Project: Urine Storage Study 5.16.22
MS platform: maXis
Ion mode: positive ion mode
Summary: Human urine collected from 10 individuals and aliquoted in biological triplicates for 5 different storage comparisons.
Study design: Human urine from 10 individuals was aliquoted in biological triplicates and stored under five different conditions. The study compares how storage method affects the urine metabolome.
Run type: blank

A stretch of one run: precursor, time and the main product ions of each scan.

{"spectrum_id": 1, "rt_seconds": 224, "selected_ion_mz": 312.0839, "peak_list": [[156.0774, 999], [156.0115, 418], [108.0441, 407], [92.0497, 227], [155.0693, 112], [154.0598, 109], [218.0218, 107], [245.1029, 104], [157.0806, 79], [93.0541, 70], [173.0586, 64], [141.0520, 60], [230.0784, 56], [157.0161, 55], [98.9880, 52]]}

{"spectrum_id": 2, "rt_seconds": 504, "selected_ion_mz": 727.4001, "peak_list": [[624.3258, 999], [197.0795, 448], [419.2053, 328], [211.0944, 301], [625.3336, 275], [727.4009, 273], [447.2050, 194], [215.1066, 166], [270.1089, 127], [420.2058, 115], [153.0519, 111], [373.1996, 110], [613.3353, 105], [609.3066, 105], [405.1616, 102], [525.2112, 101], [462.2209, 99], [345.1718, 97], [331.1483, 96], [626.3340, 94], [169.0468, 89], [567.2601, 86]]}

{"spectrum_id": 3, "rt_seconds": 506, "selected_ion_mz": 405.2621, "peak_list": [[405.2620, 999], [360.3262, 134], [361.3199, 43]]}

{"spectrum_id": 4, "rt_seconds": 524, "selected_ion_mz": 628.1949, "peak_list": [[355.0722, 999], [299.0639, 521], [223.0650, 508], [356.0713, 341], [285.0081, 328], [359.0286, 293], [371.1018, 207], [225.0431, 182], [429.0901, 164], [300.0623, 157], [149.0450, 149], [357.0655, 131], [281.0538, 128], [179.0673, 103], [224.0630, 101], [372.1050, 94], [167.0541, 86], [360.0275, 83], [266.9962, 80], [181.0835, 64], [282.0535, 57], [341.0199, 56]]}

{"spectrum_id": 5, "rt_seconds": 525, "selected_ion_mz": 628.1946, "peak_list": [[355.0713, 999], [223.0646, 441], [225.0456, 317], [299.0613, 286], [285.0110, 270], [356.0743, 221], [359.0301, 210], [300.0635, 164], [371.1022, 150], [281.0510, 116], [224.0633, 110], [267.0007, 103], [73.0477, 102], [357.0690, 93], [373.0903, 74], [341.0159, 66], [297.0845, 66], [286.0096, 65], [149.0486, 64], [429.0907, 64], [167.0549, 63], [301.0650, 62]]}

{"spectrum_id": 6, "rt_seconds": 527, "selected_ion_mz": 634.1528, "peak_list": [[634.1486, 999], [631.4576, 122], [357.0679, 118], [197.0816, 86], [285.0200, 78], [374.1040, 75], [223.0646, 73], [287.0091, 68], [299.0665, 67], [355.2644, 66], [356.0679, 62], [302.0691, 59]]}

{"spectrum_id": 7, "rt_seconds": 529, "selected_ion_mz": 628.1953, "peak_list": [[355.0708, 999], [223.0644, 639], [299.0627, 535], [285.0103, 477], [356.0709, 352], [225.0445, 290], [359.0293, 276], [357.0700, 211], [371.1009, 206], [300.0635, 173], [281.0524, 142], [267.0007, 117], [224.0650, 109], [429.0901, 104], [286.0094, 99], [301.0604, 86], [297.0847, 86], [360.0315, 83], [149.0453, 81], [73.0478, 80], [167.0557, 77], [372.1032, 73]]}

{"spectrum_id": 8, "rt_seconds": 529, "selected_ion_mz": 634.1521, "peak_list": [[634.1525, 999], [357.0688, 195], [224.0641, 135], [301.0629, 130], [358.0681, 128], [223.0634, 107], [225.0621, 104], [359.0699, 102], [227.0424, 101], [356.0721, 92], [286.0059, 89], [300.0650, 88], [287.0112, 83], [355.0711, 72], [302.0598, 71], [288.0076, 66], [123.0425, 61], [285.0120, 60], [374.0981, 56], [361.0289, 53], [299.0616, 44], [360.0282, 43]]}

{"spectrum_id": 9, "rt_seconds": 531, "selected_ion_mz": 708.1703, "peak_list": [[708.1702, 999], [197.0800, 147], [358.0681, 135], [705.5316, 103], [255.1211, 99], [374.1039, 98], [291.1491, 85], [673.4554, 82], [123.0389, 79], [362.0191, 76], [373.0958, 76], [347.2324, 74], [355.0640, 74], [356.0708, 74], [357.0711, 74], [365.1987, 71], [137.0554, 70]]}

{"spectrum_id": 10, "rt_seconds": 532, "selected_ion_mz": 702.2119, "peak_list": [[355.0710, 999], [359.0298, 501], [299.0633, 495], [223.0640, 493], [371.1029, 338], [356.0708, 267], [285.0102, 248], [429.0883, 225], [184.0739, 186], [300.0633, 174], [225.0424, 169], [167.0562, 151], [357.0665, 151], [360.0331, 148], [297.0800, 133], [430.0880, 123], [281.0503, 112], [301.0632, 108], [361.0299, 105], [373.0835, 101], [149.0443, 96], [298.0845, 93]]}

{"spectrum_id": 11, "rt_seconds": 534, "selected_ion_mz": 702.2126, "peak_list": [[355.0713, 999], [299.0615, 430], [223.0652, 402], [359.0301, 370], [371.1030, 273], [285.0131, 259], [356.0719, 243], [429.0915, 207], [300.0656, 155], [281.0528, 147], [225.0441, 145], [167.0577, 124], [184.0733, 124], [360.0286, 120], [357.0671, 115], [297.0810, 105], [341.0217, 97], [361.0246, 91], [266.9977, 81], [149.0443, 80], [286.0099, 80], [224.0635, 73]]}

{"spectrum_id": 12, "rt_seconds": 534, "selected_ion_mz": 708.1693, "peak_list": [[708.1705, 999], [357.0708, 154], [137.0564, 112], [225.0579, 112], [287.0117, 109], [705.4279, 100], [299.0750, 96], [224.0662, 92], [209.0813, 89], [135.1155, 88], [360.0290, 87], [355.0753, 86], [195.1038, 80], [705.5397, 79], [193.0861, 76], [286.0133, 74], [95.0848, 72], [123.0422, 71], [255.1263, 70], [291.2361, 68], [329.2469, 63], [347.1699, 63]]}

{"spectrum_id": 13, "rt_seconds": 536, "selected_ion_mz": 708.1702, "peak_list": [[708.1665, 999], [358.0716, 207], [356.0670, 193], [355.0763, 153], [357.0676, 132], [705.3815, 130], [705.5366, 123], [184.0734, 118], [283.1252, 111], [361.0220, 111], [333.2790, 110], [149.1308, 108], [255.1201, 107], [359.0355, 104]]}

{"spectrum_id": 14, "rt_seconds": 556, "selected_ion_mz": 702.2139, "peak_list": [[355.0700, 999], [299.0629, 565], [359.0288, 547], [223.0643, 434], [356.0710, 375], [285.0094, 322], [429.0902, 264], [371.1023, 252], [300.0633, 191], [357.0698, 172], [360.0284, 148], [281.0526, 138], [225.0445, 136], [224.0653, 115], [297.0840, 114], [301.0600, 102], [430.0908, 101], [372.1009, 97], [361.0277, 88], [341.0197, 86], [167.0572, 82], [149.0445, 82]]}

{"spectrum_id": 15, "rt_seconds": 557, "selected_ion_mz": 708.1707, "peak_list": [[708.1698, 999], [357.0699, 69], [356.0711, 69], [358.0682, 58], [355.0703, 46], [362.0256, 44], [225.0618, 41], [223.0629, 39], [301.0621, 37], [361.0270, 36], [373.0986, 35], [224.0682, 32], [285.0109, 32], [287.0069, 32], [299.0623, 30], [374.1038, 29], [431.0895, 29], [359.0652, 27], [300.0610, 27], [360.0249, 25], [432.0909, 25], [73.0464, 21]]}

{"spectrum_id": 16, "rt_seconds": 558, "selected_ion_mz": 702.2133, "peak_list": [[355.0703, 999], [299.0628, 555], [359.0286, 546], [223.0633, 516], [356.0709, 301], [225.0440, 297], [371.1029, 257], [357.0679, 252], [285.0095, 251], [429.0891, 199], [300.0636, 178], [281.0513, 152], [360.0291, 144], [167.0560, 100], [445.1250, 91], [341.0193, 89], [373.0922, 85], [149.0466, 82], [286.0107, 80], [301.0602, 76], [372.1026, 74], [297.0852, 74]]}

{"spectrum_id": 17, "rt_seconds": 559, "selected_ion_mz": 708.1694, "peak_list": [[708.1672, 999], [357.0653, 301], [706.4918, 115], [287.0031, 103], [345.1555, 101], [289.1470, 97], [359.0251, 92], [95.0509, 91], [267.1162, 89], [358.0723, 87], [432.0858, 86], [301.0510, 85], [334.1279, 85], [307.1506, 84], [360.0305, 82], [365.1571, 81], [137.0562, 80]]}

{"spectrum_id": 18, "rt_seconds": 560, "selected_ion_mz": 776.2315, "peak_list": [[355.0701, 999], [299.0623, 546], [359.0286, 449], [371.0995, 362], [356.0703, 267], [223.0639, 265], [429.0908, 228], [285.0082, 220], [357.0688, 190], [297.0844, 140], [360.0308, 129], [300.0621, 126], [281.0533, 119], [224.0652, 113], [341.0194, 110], [372.1034, 106], [225.0409, 104], [445.1244, 99], [301.0604, 97], [149.0431, 91], [167.0546, 86], [239.0946, 84]]}

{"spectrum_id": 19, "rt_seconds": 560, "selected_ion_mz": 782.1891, "peak_list": [[782.1938, 999], [357.0682, 115], [356.0699, 107], [361.0271, 106], [137.0586, 85], [358.0721, 85], [300.0649, 78], [123.0434, 75], [333.2755, 72], [301.0558, 65], [237.1087, 64], [223.0685, 59], [225.0636, 57], [372.1042, 55], [197.0794, 54], [237.1454, 54], [431.0817, 52], [331.2615, 51], [184.0708, 50], [73.0491, 48], [655.6052, 45], [251.1257, 45]]}

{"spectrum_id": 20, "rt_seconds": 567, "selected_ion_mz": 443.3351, "peak_list": [[443.3340, 999], [197.0837, 127], [121.0655, 95], [133.0858, 88], [165.0914, 81], [255.1230, 80], [183.0631, 74], [123.0433, 72], [223.0988, 65], [163.0776, 60], [295.1500, 51], [137.1336, 49]]}

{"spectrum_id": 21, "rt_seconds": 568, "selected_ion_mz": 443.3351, "peak_list": [[443.3351, 999], [441.2866, 97], [237.1036, 83], [123.0801, 67], [255.1189, 66], [195.1004, 64], [177.0898, 59], [295.1478, 59], [181.0810, 58], [209.0804, 54]]}

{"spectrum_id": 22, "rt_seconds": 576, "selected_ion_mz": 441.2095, "peak_list": [[237.1107, 999], [197.0787, 672], [439.2245, 628], [123.0410, 581], [133.0855, 538], [179.1059, 465], [209.0810, 407], [137.0586, 345], [165.0543, 345], [255.1204, 334], [295.1536, 327], [151.1468, 309], [193.0834, 294], [267.1197, 294], [165.0901, 276]]}

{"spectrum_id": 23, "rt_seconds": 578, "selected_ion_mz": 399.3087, "peak_list": [[399.3083, 999], [121.0637, 307], [123.0437, 181], [137.0597, 80], [233.1922, 75], [95.0856, 74], [321.3149, 64], [183.0652, 63], [237.1118, 61], [163.0742, 58], [271.1535, 55], [338.3427, 55], [181.0826, 54], [160.0862, 53]]}

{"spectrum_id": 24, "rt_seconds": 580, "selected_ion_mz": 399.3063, "peak_list": [[399.3081, 999], [121.0630, 110], [123.0397, 80], [165.0895, 80], [338.3443, 71], [227.1335, 66], [233.1921, 63], [296.2971, 56], [123.1140, 50], [83.0869, 49], [277.2232, 46], [137.1353, 44], [183.0632, 43]]}

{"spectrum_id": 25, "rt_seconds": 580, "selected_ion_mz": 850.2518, "peak_list": [[355.0699, 999], [371.1013, 463], [356.0704, 383], [429.0894, 361], [299.0631, 339], [359.0305, 319], [223.0646, 287], [357.0696, 240], [285.0092, 193], [372.1043, 166], [445.1239, 134], [281.0517, 132], [360.0281, 125], [373.0902, 122], [300.0588, 117], [301.0599, 116], [430.0923, 101], [239.0984, 96], [167.0556, 95], [415.0370, 95], [225.0440, 87], [341.0173, 83]]}

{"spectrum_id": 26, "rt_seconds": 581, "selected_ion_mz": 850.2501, "peak_list": [[355.0701, 999], [359.0286, 373], [371.1024, 373], [356.0723, 319], [223.0630, 288], [299.0623, 283], [429.0871, 265], [357.0688, 191], [285.0078, 171], [430.0859, 137], [445.1214, 124], [360.0306, 121], [300.0645, 120], [281.0524, 101], [297.0859, 95], [361.0271, 91], [373.0869, 90], [73.0486, 88], [225.0417, 87], [372.1046, 86], [149.0461, 83], [167.0556, 81]]}

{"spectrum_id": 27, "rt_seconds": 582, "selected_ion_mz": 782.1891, "peak_list": [[782.1887, 999], [357.0692, 236], [356.0713, 229], [355.0710, 166], [299.0646, 141], [358.0677, 130], [361.0260, 120], [373.1053, 115], [287.0077, 99], [285.0076, 79], [301.0605, 75], [300.0628, 73], [372.1041, 65], [430.0962, 64], [362.0248, 63], [375.0935, 59], [374.0994, 55], [431.0922, 55], [225.0597, 52], [223.0613, 51], [359.0705, 50], [360.0383, 47]]}

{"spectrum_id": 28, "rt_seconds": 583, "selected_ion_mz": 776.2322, "peak_list": [[355.0707, 999], [299.0624, 499], [223.0635, 365], [371.1020, 351], [359.0294, 348], [356.0696, 285], [285.0110, 254], [429.0887, 223], [357.0690, 203], [360.0297, 140], [225.0439, 139], [300.0635, 121], [281.0517, 120], [297.0832, 114], [372.1038, 110], [445.1216, 97], [373.0938, 94], [301.0623, 90], [341.0201, 90], [430.0893, 89], [266.9993, 65], [149.0453, 65]]}

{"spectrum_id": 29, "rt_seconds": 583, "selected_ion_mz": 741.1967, "peak_list": [[299.0609, 999], [359.0290, 710], [239.0967, 396], [149.0457, 394], [415.0365, 391], [300.0627, 333], [167.0553, 325], [281.0511, 310], [225.0435, 300], [355.0699, 232], [360.0295, 221], [344.9738, 192], [341.0215, 160], [73.0472, 158], [429.0877, 158], [301.0636, 133], [361.0268, 121], [416.0381, 111], [226.0412, 103], [282.0518, 97], [417.0355, 92], [221.0859, 90]]}

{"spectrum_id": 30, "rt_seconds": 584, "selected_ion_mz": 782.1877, "peak_list": [[782.1870, 999], [357.0688, 248], [355.0701, 163], [356.0704, 159], [301.0613, 154], [299.0633, 147], [358.0694, 116], [300.0629, 111], [361.0254, 103], [285.0104, 103], [359.0642, 89], [223.0640, 85], [359.0243, 72], [372.1037, 71], [431.0854, 68], [225.0580, 66], [373.1012, 59], [73.0465, 59], [360.0298, 58], [374.1009, 53], [344.0138, 50], [297.0854, 48]]}

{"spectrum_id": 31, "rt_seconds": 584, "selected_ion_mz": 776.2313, "peak_list": [[355.0702, 999], [299.0617, 550], [359.0294, 447], [356.0703, 367], [285.0087, 316], [223.0616, 307], [371.1019, 298], [429.0902, 199], [357.0681, 197], [300.0640, 190], [281.0499, 175], [360.0306, 156], [225.0437, 150], [297.0852, 126], [361.0290, 106], [301.0599, 104], [373.0994, 91], [341.0192, 88], [430.0903, 88], [167.0555, 88], [415.0344, 83], [224.0655, 81]]}

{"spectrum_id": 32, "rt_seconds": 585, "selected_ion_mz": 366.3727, "peak_list": [[123.0433, 999], [366.3740, 645], [139.1151, 550], [149.1306, 539], [135.1150, 518], [121.1019, 507], [324.3334, 507], [209.0749, 502], [191.1804, 476], [237.1061, 449], [97.1019, 418], [181.0827, 402], [252.1319, 402]]}

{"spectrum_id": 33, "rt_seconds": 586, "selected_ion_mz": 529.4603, "peak_list": [[529.4593, 999], [527.4449, 96], [195.0949, 75], [209.0793, 72], [181.0810, 68], [123.0405, 54], [133.0857, 46], [137.0583, 43], [197.0813, 43], [253.1033, 39], [311.1526, 38], [177.1143, 37], [101.0592, 37], [267.1283, 37], [237.1121, 36]]}

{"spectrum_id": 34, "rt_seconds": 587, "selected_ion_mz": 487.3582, "peak_list": [[487.3616, 999], [123.0393, 79], [209.0792, 54], [181.0869, 46], [265.1009, 43], [360.3197, 42]]}

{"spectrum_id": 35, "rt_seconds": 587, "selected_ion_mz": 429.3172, "peak_list": [[429.3198, 999], [209.0792, 92], [121.0650, 79], [109.1021, 63], [427.2279, 62], [123.0418, 62], [167.1071, 62], [159.1180, 52]]}

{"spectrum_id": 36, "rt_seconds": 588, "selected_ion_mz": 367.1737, "peak_list": [[123.0432, 999], [324.3294, 954], [309.1281, 557], [121.0616, 492], [123.1193, 422], [137.0579, 391]]}

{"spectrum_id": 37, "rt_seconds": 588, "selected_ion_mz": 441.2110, "peak_list": [[237.1132, 999], [251.1258, 697], [123.0403, 637], [89.0596, 591], [177.0923, 573], [267.1156, 518], [235.1247, 486], [439.3363, 449], [137.0541, 440], [439.2283, 422], [165.0551, 417], [209.0774, 412], [165.0919, 399], [255.1210, 385], [121.0662, 367], [233.1910, 358]]}

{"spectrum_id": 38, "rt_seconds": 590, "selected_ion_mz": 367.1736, "peak_list": [[324.3253, 999], [123.0439, 638], [365.1582, 494], [284.2953, 365], [277.1388, 346], [223.0954, 311], [209.0796, 308], [163.0724, 292]]}

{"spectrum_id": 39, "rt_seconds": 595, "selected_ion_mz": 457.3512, "peak_list": [[457.3476, 999], [165.0503, 114], [123.0406, 103], [181.0823, 84], [151.0777, 78], [211.0941, 77], [295.1457, 67], [271.1063, 57], [455.2445, 51]]}

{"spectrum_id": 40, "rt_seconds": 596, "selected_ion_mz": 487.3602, "peak_list": [[487.3611, 999], [123.0420, 61], [165.0920, 56], [181.0836, 55], [195.0984, 42], [97.0659, 40], [485.3492, 38]]}

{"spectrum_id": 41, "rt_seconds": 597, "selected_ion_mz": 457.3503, "peak_list": [[457.3503, 999], [123.0429, 200], [95.0867, 101], [181.0818, 101], [209.0762, 75], [137.0567, 73], [179.0658, 69], [311.1506, 64], [138.0648, 62], [183.0636, 61], [237.1086, 54]]}

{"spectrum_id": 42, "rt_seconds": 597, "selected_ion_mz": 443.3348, "peak_list": [[443.3342, 999], [237.1111, 63], [121.0655, 58], [197.0798, 46], [123.0409, 44], [441.2408, 37], [119.0848, 33], [253.1044, 33], [165.0934, 32], [255.1184, 26]]}

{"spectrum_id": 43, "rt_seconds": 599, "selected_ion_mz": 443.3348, "peak_list": [[443.3349, 999], [133.0854, 48], [137.0554, 43], [441.3212, 33], [109.1034, 32], [121.0657, 28], [121.1026, 28], [441.2190, 28], [207.1022, 27], [123.0419, 26], [81.0684, 26], [441.2760, 26]]}

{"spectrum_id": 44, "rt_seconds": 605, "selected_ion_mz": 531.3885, "peak_list": [[531.3861, 999], [137.0574, 80], [123.0415, 78], [529.4609, 68], [193.0837, 61], [181.0856, 56], [529.2681, 56], [529.3554, 53], [122.0322, 52], [164.0830, 50], [197.0753, 47], [223.0956, 45], [387.3464, 45], [209.1151, 43], [309.1188, 42]]}

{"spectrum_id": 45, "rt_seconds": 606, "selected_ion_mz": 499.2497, "peak_list": [[123.0402, 999], [499.2547, 830], [497.3161, 726], [255.1173, 595], [209.0820, 590], [253.1021, 546], [181.0827, 535], [281.0955, 502], [133.0856, 497], [193.0834, 491], [211.0892, 453], [93.0709, 431], [89.0606, 426], [179.1066, 415]]}

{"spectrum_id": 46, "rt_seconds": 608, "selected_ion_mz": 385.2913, "peak_list": [[385.2936, 999], [324.3263, 321], [123.0432, 108], [121.0624, 96], [325.3320, 65], [179.0709, 56], [383.1945, 51], [163.1131, 51], [183.0588, 47], [326.3450, 45], [382.3997, 41], [268.2647, 40]]}

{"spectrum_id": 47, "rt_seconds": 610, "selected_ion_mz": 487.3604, "peak_list": [[487.3626, 999], [179.1054, 41], [137.0584, 36], [97.0657, 33], [485.3081, 30], [209.0771, 27]]}

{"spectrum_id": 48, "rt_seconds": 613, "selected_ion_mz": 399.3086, "peak_list": [[399.3074, 999], [121.0649, 87], [123.0393, 75], [271.1547, 66], [165.0918, 58], [311.2971, 55], [391.8423, 39], [340.3527, 33], [296.2981, 32], [207.0995, 32], [338.3445, 32], [135.0793, 30]]}

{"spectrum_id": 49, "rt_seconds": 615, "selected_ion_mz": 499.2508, "peak_list": [[123.0374, 999], [237.1108, 977], [197.0770, 690], [181.0833, 618], [497.3011, 618], [295.1522, 578], [133.0832, 528], [497.2291, 483], [277.1396, 449], [351.1869, 449]]}

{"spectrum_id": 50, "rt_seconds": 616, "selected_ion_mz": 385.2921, "peak_list": [[385.2924, 999], [324.3266, 298], [255.1207, 142], [137.0599, 89], [123.0438, 85], [165.0921, 61], [123.0810, 58], [383.2476, 58], [383.2763, 53]]}

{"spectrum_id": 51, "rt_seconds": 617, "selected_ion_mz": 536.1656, "peak_list": [[299.0637, 999], [149.0459, 305], [167.0565, 288], [281.0508, 277], [300.0623, 243], [415.0351, 189], [301.0594, 182], [344.9778, 155], [147.0669, 141], [359.0292, 137], [533.3655, 100], [239.0961, 93], [345.9748, 84], [225.0414, 83], [282.0544, 75], [73.0477, 71], [416.0396, 69], [417.0313, 64], [534.3746, 62], [341.0187, 60], [346.9782, 45], [361.0266, 42]]}

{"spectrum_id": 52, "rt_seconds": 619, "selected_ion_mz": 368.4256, "peak_list": [[368.4261, 999], [324.3244, 125], [123.0425, 71], [237.1118, 51], [309.1695, 46], [209.0775, 26], [268.2686, 25], [179.0627, 24], [89.0593, 24], [366.1588, 23]]}

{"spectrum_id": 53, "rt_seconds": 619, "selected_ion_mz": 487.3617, "peak_list": [[487.3611, 999], [485.3806, 36], [209.0783, 28], [485.3369, 26], [211.0929, 24], [197.1181, 24], [87.0458, 22]]}

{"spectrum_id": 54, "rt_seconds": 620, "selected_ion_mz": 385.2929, "peak_list": [[385.2929, 999], [324.3234, 190], [255.1201, 97], [237.1101, 85], [197.0771, 84], [121.0619, 82], [137.0575, 76], [383.2765, 59], [225.0714, 57], [155.1054, 56], [325.3361, 54], [181.0855, 51]]}

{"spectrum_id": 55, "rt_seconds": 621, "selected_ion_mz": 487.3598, "peak_list": [[487.3612, 999], [123.0423, 45], [121.0619, 38], [123.0800, 37], [485.3841, 36], [99.0480, 35], [181.0860, 34], [485.3346, 31], [121.1015, 30], [149.1001, 27], [283.1154, 27]]}

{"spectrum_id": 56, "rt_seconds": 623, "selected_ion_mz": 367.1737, "peak_list": [[324.3274, 999], [284.2926, 263], [307.1515, 250], [123.0465, 233], [165.0533, 196], [167.0698, 192], [181.0832, 181], [365.1966, 166]]}

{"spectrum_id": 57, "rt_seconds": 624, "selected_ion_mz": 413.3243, "peak_list": [[413.3252, 999], [209.0779, 86], [123.0412, 79], [97.0639, 47], [411.2660, 43]]}

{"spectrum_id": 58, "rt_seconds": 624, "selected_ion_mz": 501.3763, "peak_list": [[501.3783, 999], [181.0857, 87], [499.3606, 86], [137.0548, 49], [193.0841, 43], [295.1522, 42], [123.0424, 39], [369.1992, 39], [237.1077, 36], [195.0972, 35], [123.0783, 35]]}

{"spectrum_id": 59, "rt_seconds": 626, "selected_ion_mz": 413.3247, "peak_list": [[413.3244, 999], [123.0415, 94], [209.0808, 88], [411.3167, 72], [205.0830, 57], [223.0928, 57], [197.0808, 55], [151.0763, 54], [137.0930, 48], [123.1129, 47], [163.1095, 47]]}

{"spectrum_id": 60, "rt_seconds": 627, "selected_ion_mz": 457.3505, "peak_list": [[457.3497, 999], [181.0829, 78], [455.3325, 77], [123.0415, 52], [197.0806, 46], [209.0778, 40], [267.1208, 33], [295.1559, 33]]}

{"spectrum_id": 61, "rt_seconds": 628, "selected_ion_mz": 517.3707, "peak_list": [[517.3696, 999], [515.3423, 126], [197.0786, 113], [253.1428, 94], [515.3885, 61], [515.4487, 51], [123.0413, 47], [349.1945, 43], [183.0704, 41], [93.0681, 38], [237.1099, 37]]}

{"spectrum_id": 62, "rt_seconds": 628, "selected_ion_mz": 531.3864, "peak_list": [[531.3859, 999], [123.0421, 83], [255.1202, 56], [529.3668, 51], [529.4238, 51], [197.1157, 33], [529.2912, 29], [211.0960, 28], [181.0788, 27], [253.1415, 26]]}

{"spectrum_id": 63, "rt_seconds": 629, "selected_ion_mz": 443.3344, "peak_list": [[443.3355, 999], [123.0422, 66], [121.0636, 59], [165.0892, 36], [441.3277, 36], [133.0854, 32], [237.1116, 31], [139.0748, 27], [441.2177, 26], [233.1897, 25], [277.2234, 22], [236.1315, 21]]}
